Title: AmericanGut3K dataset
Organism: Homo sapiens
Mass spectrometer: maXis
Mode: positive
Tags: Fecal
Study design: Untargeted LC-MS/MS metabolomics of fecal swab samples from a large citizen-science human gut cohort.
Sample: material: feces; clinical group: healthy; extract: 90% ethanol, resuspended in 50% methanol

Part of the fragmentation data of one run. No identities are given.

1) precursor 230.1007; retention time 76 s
Large, >50%: 86.0973 | Medium, 15-50%: 184.0974 | Small, <15%: 98.0644,112.0842,138.0858,166.0112,166.0800,203.0269,212.0946,214.1392

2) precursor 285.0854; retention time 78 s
Large, >50%: 285.0863 | Medium, 15-50%: 240.0896,268.0851 | Small, <15%: 193.0754,195.0924,197.0883,239.0810,241.0927,267.0754,269.0885

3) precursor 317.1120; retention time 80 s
Large, >50%: 285.0881,317.1145 | Medium, 15-50%: 199.0599,239.0792,286.0900,299.1070 | Small, <15%: 142.1084,196.0753,241.0765,300.1129

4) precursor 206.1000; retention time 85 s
Large, >50%: 188.0705 | Medium, 15-50%: 146.0599 | Small, <15%: 115.0522,118.0644,132.0789,143.0745,144.0786,159.0923,170.0605,189.0749

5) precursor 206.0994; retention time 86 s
Large, >50%: 188.0711 | Medium, 15-50%: 146.0599 | Small, <15%: 118.0639,132.0832,143.0716,144.0816,159.0919,189.0737,206.1002

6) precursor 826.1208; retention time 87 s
Large, >50%: 622.0286 | Medium, 15-50%: 188.0696,623.0336 | Small, <15%: 205.0844,206.1009,410.9615,470.7422,477.9899,558.0357,779.3359

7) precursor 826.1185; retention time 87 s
Large, >50%: 622.0281 | Medium, 15-50%: 188.0710,205.0977,623.0434 | Small, <15%: 146.0593,206.1026,245.9557,476.2930,539.9941,591.7711

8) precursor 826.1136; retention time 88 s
Large, >50%: 622.0303 | Medium, 15-50%: 188.0679,205.0954,623.0408 | Small, <15%: 189.0728,540.0068,547.0380,624.0321,624.1999,806.2264

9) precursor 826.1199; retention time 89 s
Large, >50%: 622.0309 | Medium, 15-50%: 188.0723,205.0941 | Small, <15%: 144.0915,206.1004,306.0689,331.9579,478.0026,558.0181,623.0297

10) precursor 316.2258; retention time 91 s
Large, >50%: 285.0885,316.2254 | Medium, 15-50%: 128.1056,188.0703,197.0663,211.0877,212.0922,239.0761,267.0745,299.1017

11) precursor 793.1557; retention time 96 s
Large, >50%: 172.1326 | Small, <15%: 137.0965,154.1215,173.1374

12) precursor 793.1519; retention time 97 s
Large, >50%: 172.1326 | Small, <15%: 137.0951,154.1226,155.1218,173.1364

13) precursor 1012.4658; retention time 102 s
Large, >50%: 172.1345 | Medium, 15-50%: 154.1250,194.1138,1012.4713 | Small, <15%: 173.1327,320.1622,493.1873,497.1382,685.1328,708.0994

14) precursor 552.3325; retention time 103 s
Large, >50%: 381.2040,399.2183 | Medium, 15-50%: 154.1221,172.1315,228.0881,363.1909,382.2135,400.2261,552.3322 | Small, <15%: 246.1019

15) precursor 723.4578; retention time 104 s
Large, >50%: 381.2086,399.2198,552.3349 | Medium, 15-50%: 172.1355,210.0769,228.0923,363.1979,382.2034,400.2208,553.3447

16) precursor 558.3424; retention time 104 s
Large, >50%: 216.0957 | Medium, 15-50%: 136.0614,154.1195,172.1283,387.2181 | Small, <15%: 173.1295,217.1025,344.1406,399.1993,520.1502

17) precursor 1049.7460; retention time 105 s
Large, >50%: 194.1150,365.2404 | Medium, 15-50%: 366.2436 | Small, <15%: 172.1305,195.1200,536.3583,537.3717,581.1259,619.9615,676.2488

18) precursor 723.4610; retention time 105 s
Large, >50%: 381.2053,399.2167,552.3348 | Medium, 15-50%: 172.1339,228.0935,246.1046,363.1933,553.3340 | Small, <15%: 210.0811,553.2922

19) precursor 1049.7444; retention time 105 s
Large, >50%: 194.1143,365.2386 | Medium, 15-50%: 195.1159 | Small, <15%: 172.1335,210.0920,317.0592,366.2485,368.0486,511.1086,536.3674

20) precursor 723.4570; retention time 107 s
Large, >50%: 381.2064,399.2180,552.3324 | Medium, 15-50%: 172.1316,194.1127,228.0878,246.1026,363.1982,553.3270 | Small, <15%: 627.7110

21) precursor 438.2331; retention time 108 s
Large, >50%: 172.1336 | Medium, 15-50%: 154.1236 | Small, <15%: 136.0619,156.1256,173.1365,190.0498,194.1226,215.0054,334.0832,397.1790

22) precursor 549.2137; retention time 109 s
Large, >50%: 297.0913 | Medium, 15-50%: 172.1349 | Small, <15%: 184.0997,228.0873,275.1129,298.0917,377.1374,381.2019,399.2248,547.2207

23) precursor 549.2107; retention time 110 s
Large, >50%: 297.0920 | Small, <15%: 154.1236,172.1355,275.1104,276.1138,298.0928,299.0932,381.2057,399.2148,549.2113

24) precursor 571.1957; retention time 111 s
Large, >50%: 297.0912 | Medium, 15-50%: 298.0911,571.1944 | Small, <15%: 172.1301,284.0463,335.1820,379.1637,397.1747,398.1855,569.2010

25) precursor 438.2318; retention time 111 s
Large, >50%: 172.1330 | Medium, 15-50%: 154.1219,173.1372 | Small, <15%: 81.0307,137.0950,138.0968,155.1282,162.0844,266.0961,267.1043

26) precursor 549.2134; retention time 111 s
Large, >50%: 297.0918 | Small, <15%: 172.1275,275.1087,298.0948

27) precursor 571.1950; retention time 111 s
Large, >50%: 297.0915 | Medium, 15-50%: 571.1956 | Small, <15%: 172.1335,229.1082,297.0388,298.0948,299.0986,397.1726,399.1275,569.2108

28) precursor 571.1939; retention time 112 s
Large, >50%: 297.0919,571.1943 | Small, <15%: 172.1314,298.0958,379.1632,397.1730,440.1833,442.6523

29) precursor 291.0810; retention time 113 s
Large, >50%: 289.0867,291.0836 | Small, <15%: 86.0954,118.0855,124.1078,195.0523,231.0867,247.0268,247.0474,275.0931

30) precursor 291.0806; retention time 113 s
Large, >50%: 289.0891,291.0812 | Small, <15%: 117.9591,118.0851,127.0877,159.9883,171.0644,249.0557,271.1230,275.0898

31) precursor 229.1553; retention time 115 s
Large, >50%: 116.0724,229.1520 | Small, <15%: 113.0511,117.0751,133.0367,163.9387,186.9435,210.0705,211.1007,211.1373

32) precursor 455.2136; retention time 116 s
Large, >50%: 195.0751,223.0724,322.1413 | Medium, 15-50%: 116.0690,166.0497,224.0770,294.1440,437.2036 | Small, <15%: 196.0796,455.2155

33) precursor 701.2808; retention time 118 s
Large, >50%: 701.2877 | Medium, 15-50%: 203.0909,683.2668 | Small, <15%: 143.0662,160.0772,279.1508,393.1255,398.0404,493.2296,614.1443

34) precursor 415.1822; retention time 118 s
Large, >50%: 415.1855 | Medium, 15-50%: 353.1833 | Small, <15%: 191.0797,198.1096,229.1194,263.1509,281.1569,335.1789,336.1548,361.1261

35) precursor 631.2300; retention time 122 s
Large, >50%: 631.2316 | Small, <15%: 85.0271,127.0364,140.0822,143.9633,220.0561,230.1400,383.1510,481.1425,629.2785

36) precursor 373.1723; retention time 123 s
Large, >50%: 373.1713 | Medium, 15-50%: 283.1398 | Small, <15%: 86.0973,183.0954,227.1755,229.1490,245.1042,284.1425,371.1823,371.2129

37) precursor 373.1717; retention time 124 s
Large, >50%: 373.1707 | Medium, 15-50%: 283.1427,371.1983 | Small, <15%: 166.0636,199.1830,213.1250,223.1212,227.1727,284.1451,355.1705

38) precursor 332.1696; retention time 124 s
Large, >50%: 332.1702 | Medium, 15-50%: 154.1226,208.1385,314.1607,316.1714 | Small, <15%: 86.0971,244.1535,250.1388,314.0753,330.2077

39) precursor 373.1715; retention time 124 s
Large, >50%: 373.1730 | Medium, 15-50%: 283.1414 | Small, <15%: 180.1021,222.0728,227.1675,237.1362,239.1503,356.1702,371.1303,371.1923

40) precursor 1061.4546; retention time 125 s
Large, >50%: 143.0686,221.0975,279.1432 | Medium, 15-50%: 203.0904,383.1593,441.1961,442.2085 | Small, <15%: 185.0827,186.0901,603.2435

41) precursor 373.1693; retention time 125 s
Large, >50%: 373.1692 | Medium, 15-50%: 283.1387 | Small, <15%: 86.0972,128.0412,147.0847,199.1698,227.1733,292.1289,317.1286,371.1922

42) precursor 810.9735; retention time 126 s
Large, >50%: 188.0904 | Medium, 15-50%: 126.0559,128.0711,138.0535,170.0821,204.0862,405.1548,421.1415,608.2318 | Small, <15%: 143.0730

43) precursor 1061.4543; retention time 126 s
Large, >50%: 143.0690,185.0804,203.0902,221.1028,441.1942 | Medium, 15-50%: 97.0276,279.1419,383.1486,442.2013,499.2403

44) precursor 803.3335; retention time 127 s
Large, >50%: 143.0697,221.1010,383.1540 | Medium, 15-50%: 85.0273,97.0291,185.0799,203.0913,222.1018,279.1397,441.1977

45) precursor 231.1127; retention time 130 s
Large, >50%: 158.0948,231.1162 | Medium, 15-50%: 130.0640,143.0725,154.0659,168.0793,190.1055,214.0885 | Small, <15%: 156.0767,157.0849

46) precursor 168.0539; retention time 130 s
Large, >50%: 168.0555 | Medium, 15-50%: 139.0511 | Small, <15%: 112.0161,121.0992,125.0575,126.0447,139.0744,157.0431,163.0196,165.0508

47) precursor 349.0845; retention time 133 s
Large, >50%: 349.0864 | Medium, 15-50%: 177.0442,203.0598 | Small, <15%: 110.0710,221.0707,291.0732,293.0708,327.1561,330.1509,347.1855

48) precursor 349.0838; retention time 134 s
Large, >50%: 349.0854 | Medium, 15-50%: 347.1676 | Small, <15%: 86.0967,159.0282,177.0439,184.0874,189.2422,251.0797,291.0728,330.8898

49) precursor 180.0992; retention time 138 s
Large, >50%: 180.1012 | Small, <15%: 76.0165,109.1024,118.0904,129.0987,136.0753,138.9593,139.9662,149.0604,163.9981

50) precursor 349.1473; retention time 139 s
Large, >50%: 349.1473 | Medium, 15-50%: 173.1285,188.0730,217.1050 | Small, <15%: 168.0673,205.0956,220.0795,224.1062,261.1264,321.1391

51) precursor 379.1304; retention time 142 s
Large, >50%: 377.1419 | Medium, 15-50%: 319.1368,379.1324 | Small, <15%: 233.0680,277.0935,320.1403,321.1206

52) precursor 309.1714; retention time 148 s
Large, >50%: 309.1746 | Medium, 15-50%: 135.0941,209.1294,307.1563 | Small, <15%: 86.0967,95.0570,179.0169,225.1641,240.7291,287.1326

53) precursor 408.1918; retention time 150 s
Large, >50%: 349.1833,408.1922 | Small, <15%: 350.1857

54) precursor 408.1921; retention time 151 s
Large, >50%: 349.1830,408.1924 | Small, <15%: 350.1869

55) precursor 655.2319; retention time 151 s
Large, >50%: 385.2066 | Medium, 15-50%: 156.0115,271.0329,386.2097 | Small, <15%: 89.0593,103.0379,133.0853,147.0642,177.1087,191.0921

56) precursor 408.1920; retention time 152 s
Large, >50%: 349.1835,408.1921 | Small, <15%: 350.1877

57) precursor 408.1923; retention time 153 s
Large, >50%: 349.1832,408.1920 | Small, <15%: 350.1886

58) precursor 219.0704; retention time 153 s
Large, >50%: 219.0710 | Medium, 15-50%: 146.0429,168.0527,181.0620,190.0681 | Small, <15%: 126.0438,139.0520,159.0518,161.0649,177.0440

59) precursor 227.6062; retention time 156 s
Large, >50%: 183.0773,205.0917 | Medium, 15-50%: 145.0195,161.0650,163.0282,189.0441,207.0537 | Small, <15%: 139.0514,206.0961,218.0991

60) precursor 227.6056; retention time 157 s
Large, >50%: 183.0773,205.0930 | Medium, 15-50%: 139.0508,145.0181,161.0658,163.0284,189.0433,207.0531 | Small, <15%: 152.0599,174.0701

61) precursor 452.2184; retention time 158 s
Large, >50%: 393.2095,452.2187 | Small, <15%: 394.2136

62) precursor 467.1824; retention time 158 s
Large, >50%: 465.1942 | Medium, 15-50%: 407.1894,467.1836 | Small, <15%: 189.0456,207.0522,233.0686,277.0975,349.1833,408.1926

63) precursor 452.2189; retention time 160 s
Large, >50%: 452.2184 | Medium, 15-50%: 393.2099 | Small, <15%: 394.2141

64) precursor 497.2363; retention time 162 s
Large, >50%: 497.2364 | Small, <15%: 212.0471,249.1143,288.1556,293.0645,351.1196,363.1768,479.2243,494.2498,495.2443

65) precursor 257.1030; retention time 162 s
Large, >50%: 147.0367,257.1044 | Medium, 15-50%: 89.0604,138.0332,160.0470,160.9891,182.0600,204.0694,205.0157,249.0400

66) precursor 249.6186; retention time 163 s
Large, >50%: 227.1056,233.0697 | Medium, 15-50%: 145.0194,161.0639,163.0279,183.0760,189.0456,205.0920,207.0542 | Small, <15%: 139.0553

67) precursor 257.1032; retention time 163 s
Large, >50%: 147.0390,257.1044 | Medium, 15-50%: 138.0330,160.0462,182.0610,183.0772,205.0156,205.0938,227.1063,235.0912

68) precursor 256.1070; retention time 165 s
Large, >50%: 256.1071 | Medium, 15-50%: 161.0643,183.0771,205.0914,227.1041 | Small, <15%: 146.0419,159.0487,181.0652,189.0446,203.0752

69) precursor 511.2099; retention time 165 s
Large, >50%: 509.2200 | Medium, 15-50%: 451.2149 | Small, <15%: 393.2093,452.2171,511.2166

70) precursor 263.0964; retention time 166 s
Large, >50%: 263.0964 | Medium, 15-50%: 146.0438,155.0439,159.0490,168.0542,181.0605,203.0737,212.0783,225.0902,234.0925

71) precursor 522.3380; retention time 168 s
Large, >50%: 133.0854,503.3068,520.3329 | Medium, 15-50%: 89.0592,177.1121,504.3098 | Small, <15%: 221.1376,265.1637,505.3109,522.3371

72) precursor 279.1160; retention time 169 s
Large, >50%: 138.0321,147.0391,160.0480,204.0730,279.1169 | Medium, 15-50%: 86.0959,120.0797,146.0416,205.0864,233.0690

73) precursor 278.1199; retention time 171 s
Large, >50%: 278.1189 | Medium, 15-50%: 227.1065 | Small, <15%: 146.0373,159.0490,161.0660,163.0281,168.0535,183.0757,205.0947,225.0865

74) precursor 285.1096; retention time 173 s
Large, >50%: 285.1098 | Medium, 15-50%: 146.0420,159.0524,166.0903,181.0635,203.0752 | Small, <15%: 89.0582,168.0528,205.0908,256.1013

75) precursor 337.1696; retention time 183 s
Large, >50%: 337.1690 | Small, <15%: 89.0590,133.0842,144.0773,166.0892,188.1015,233.0694,277.0964,315.1578,321.1206

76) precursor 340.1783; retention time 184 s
Large, >50%: 340.1781 | Small, <15%: 89.0605,133.0851,144.0741,164.0692,182.0778,295.1039,338.1310,338.1721,338.6710

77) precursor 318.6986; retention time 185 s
Large, >50%: 89.0596,133.0852 | Medium, 15-50%: 80.0546,102.0665,124.0797,155.0966,177.1125,246.1358,257.0891,257.1631

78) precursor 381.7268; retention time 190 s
Large, >50%: 89.0589,133.0854 | Medium, 15-50%: 144.0766,166.0896,177.1118,188.1037,210.1172,232.1291,373.2161 | Small, <15%: 362.7260

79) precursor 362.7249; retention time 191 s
Large, >50%: 89.0593,133.0853 | Medium, 15-50%: 80.0544,102.0662,124.0809,155.0995,177.1125 | Small, <15%: 87.0430,146.0926,221.1407

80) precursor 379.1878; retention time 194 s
Large, >50%: 207.0905,379.1904 | Medium, 15-50%: 100.0734,227.0578,275.1238 | Small, <15%: 82.0635,153.0892,190.0693,209.0472,245.0694

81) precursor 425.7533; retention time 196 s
Large, >50%: 89.0594,133.0851 | Medium, 15-50%: 144.0768,166.0919,177.1120,188.1039,210.1157,221.1388,417.2415,417.7434

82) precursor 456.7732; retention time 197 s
Large, >50%: 207.0919 | Medium, 15-50%: 180.0806 | Small, <15%: 89.0587,133.0845,178.0642,190.0652,192.0735,205.0755,206.0840,227.1379

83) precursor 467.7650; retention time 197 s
Large, >50%: 89.0603,133.0856 | Medium, 15-50%: 177.1141,187.1167,213.1328,230.1153,255.1353,297.1494,333.1649,459.2452

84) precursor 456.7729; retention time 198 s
Large, >50%: 207.0915 | Medium, 15-50%: 89.0586 | Small, <15%: 133.0835,177.1117,180.0824,190.0650,192.0761,205.0757,206.0853,227.1390

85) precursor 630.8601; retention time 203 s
Large, >50%: 622.3470,622.8495 | Medium, 15-50%: 89.0589,133.0852,305.1541,393.2090,437.2331,481.2624,611.3599,619.8721

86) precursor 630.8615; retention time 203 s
Large, >50%: 89.0596,133.0853,622.3503,622.8480 | Medium, 15-50%: 177.1111,305.1554,393.2080,619.8688,620.3702,623.3503

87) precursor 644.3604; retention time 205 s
Large, >50%: 89.0604,133.0854 | Medium, 15-50%: 87.0443,177.1106,437.2365,633.3735,633.8685,641.8873,642.3860,644.3604

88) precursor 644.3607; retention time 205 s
Large, >50%: 89.0591,133.0866 | Medium, 15-50%: 177.1104,261.1290,287.1494,437.2371,481.2643,633.3704,641.8812,644.3578

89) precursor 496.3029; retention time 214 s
Large, >50%: 398.3422 | Medium, 15-50%: 399.3444 | Small, <15%: 89.0591,133.0848,177.1105,400.3530,496.3098

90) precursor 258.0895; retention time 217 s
Large, >50%: 207.0902,258.0894 | Medium, 15-50%: 84.0795,152.0020,165.0707,170.0136,187.0756,188.0250,192.0799,196.0757

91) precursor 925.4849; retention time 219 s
Large, >50%: 212.1279,363.1920,463.2450 | Medium, 15-50%: 184.1331,207.0913,235.0980,364.1950,445.2357,464.2497 | Small, <15%: 213.1311

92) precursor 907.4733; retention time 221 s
Large, >50%: 207.0917,445.2352 | Medium, 15-50%: 446.2378 | Small, <15%: 180.0828,190.0658,208.0940,211.1458,417.2313,447.2435

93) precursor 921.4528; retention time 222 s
Large, >50%: 207.0922,459.2134 | Medium, 15-50%: 431.2079,460.2164 | Small, <15%: 208.0916,225.1050,432.2131,445.2330,461.2198,463.2419

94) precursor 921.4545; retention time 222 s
Large, >50%: 207.0921,459.2140 | Medium, 15-50%: 431.2055,460.2155 | Small, <15%: 206.0825,208.0951,225.1012,432.2102,461.2253,919.5117

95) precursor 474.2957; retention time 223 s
Large, >50%: 474.2989 | Medium, 15-50%: 207.1111,331.2012,348.2065,472.2836 | Small, <15%: 313.1891,330.1943,332.2027,349.2102,456.2823

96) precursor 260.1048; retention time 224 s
Large, >50%: 192.0800,207.0923,260.1067 | Medium, 15-50%: 165.0698,239.0999,254.0817 | Small, <15%: 102.0909,156.0150,176.0534,196.0415

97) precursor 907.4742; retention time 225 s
Large, >50%: 207.0916,445.2343 | Medium, 15-50%: 446.2381 | Small, <15%: 180.0808,206.0835,208.0945,211.1441,402.2170,417.2297,447.2404

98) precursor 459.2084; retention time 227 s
Large, >50%: 207.0915,459.2141 | Medium, 15-50%: 208.0945,431.2072 | Small, <15%: 180.0807,190.0653,191.0718,212.1279,225.1036,235.0975

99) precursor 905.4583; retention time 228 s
Large, >50%: 207.0918,445.2346 | Medium, 15-50%: 446.2382 | Small, <15%: 180.0808,190.0647,208.0951,211.1440,402.2179,417.2284,447.2408

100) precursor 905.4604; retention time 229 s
Large, >50%: 207.0913,445.2344 | Medium, 15-50%: 446.2374 | Small, <15%: 180.0804,206.0836,208.0950,211.1435,235.0975,417.2278,447.2414

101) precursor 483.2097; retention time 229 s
Large, >50%: 207.0920,457.2209 | Medium, 15-50%: 212.1273,235.0987,428.2064,442.2079,458.2242,463.2436,483.2138 | Small, <15%: 464.2520

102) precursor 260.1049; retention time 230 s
Large, >50%: 260.1042 | Medium, 15-50%: 187.0334,192.0815,196.0393,207.0909,238.0790,247.0835 | Small, <15%: 188.0525,236.0851,245.0863

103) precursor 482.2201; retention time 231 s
Large, >50%: 207.0914,457.2209,463.2451 | Medium, 15-50%: 100.0753,184.1331,235.0970,252.1240,428.2076,442.2101,482.2220

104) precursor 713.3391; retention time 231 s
Large, >50%: 207.0923,235.1002,458.1720,463.2476,482.2192 | Medium, 15-50%: 184.1331,250.0755,476.1866,482.7166,501.1913

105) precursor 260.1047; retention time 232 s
Large, >50%: 192.0800,260.1079 | Medium, 15-50%: 178.0292,188.0564,196.0412,207.0924,230.0970,247.0864,250.0813 | Small, <15%: 251.3163

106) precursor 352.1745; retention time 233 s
Large, >50%: 181.0491 | Medium, 15-50%: 352.1749 | Small, <15%: 87.0426,153.0538,154.0824,154.1220,155.1300,172.1298,182.0550,291.1335

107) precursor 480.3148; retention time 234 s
Large, >50%: 382.3474,480.3152 | Medium, 15-50%: 207.0909,235.0982,383.3500,400.3598,463.2444 | Small, <15%: 100.0752,184.1312,464.2481

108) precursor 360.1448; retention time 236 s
Large, >50%: 207.0903,235.0964 | Medium, 15-50%: 180.0771,190.0658,206.0857,208.0964,360.1477 | Small, <15%: 141.0730,192.0794,223.0908

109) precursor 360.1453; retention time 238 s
Large, >50%: 207.0912,235.0981 | Medium, 15-50%: 180.0815,190.0657 | Small, <15%: 192.0746,205.0741,206.0836,208.0957,236.0987,360.1426

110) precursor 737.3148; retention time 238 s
Large, >50%: 192.0812,207.0901,737.3113 | Medium, 15-50%: 179.0882,365.1133,383.1271,386.2204,387.2298,577.2678,709.3008

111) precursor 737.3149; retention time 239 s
Large, >50%: 192.0795,207.0909,386.2211,737.3153 | Medium, 15-50%: 215.1279,261.1010,387.2265,429.2400,577.2675,734.4580

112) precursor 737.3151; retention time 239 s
Large, >50%: 737.3159 | Medium, 15-50%: 192.0808,207.0914,215.1254,261.1013,365.1104,386.2219,387.2243,709.3035,734.4562

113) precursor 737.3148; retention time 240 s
Large, >50%: 737.3159 | Medium, 15-50%: 192.0809,207.0908,215.1288,261.1030,383.1226,386.2249,429.2409,709.3081,734.4567

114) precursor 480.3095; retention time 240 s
Large, >50%: 382.3472 | Medium, 15-50%: 383.3505 | Small, <15%: 178.0794,207.0914,235.0969,360.1443,384.3510,400.3595,478.3063,480.3157

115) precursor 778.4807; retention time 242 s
Large, >50%: 215.1279,778.4723 | Medium, 15-50%: 89.0588,133.0852,259.1557,378.2257,776.3951 | Small, <15%: 301.1498,317.1462,761.4431

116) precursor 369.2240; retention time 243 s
Large, >50%: 369.2274 | Small, <15%: 109.0616,123.1213,144.0407,177.1648,180.0987,181.0461,189.1339,207.0905,326.2584

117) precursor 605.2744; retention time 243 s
Large, >50%: 192.0822,207.0930,261.1023,301.1540,317.1483 | Medium, 15-50%: 148.0751,166.0871,289.1521,386.2108,577.2742

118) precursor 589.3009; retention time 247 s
Large, >50%: 464.2186,589.3048 | Medium, 15-50%: 199.1329,299.1372,327.1413,333.1793,465.2272,466.2343,467.2340,586.3961
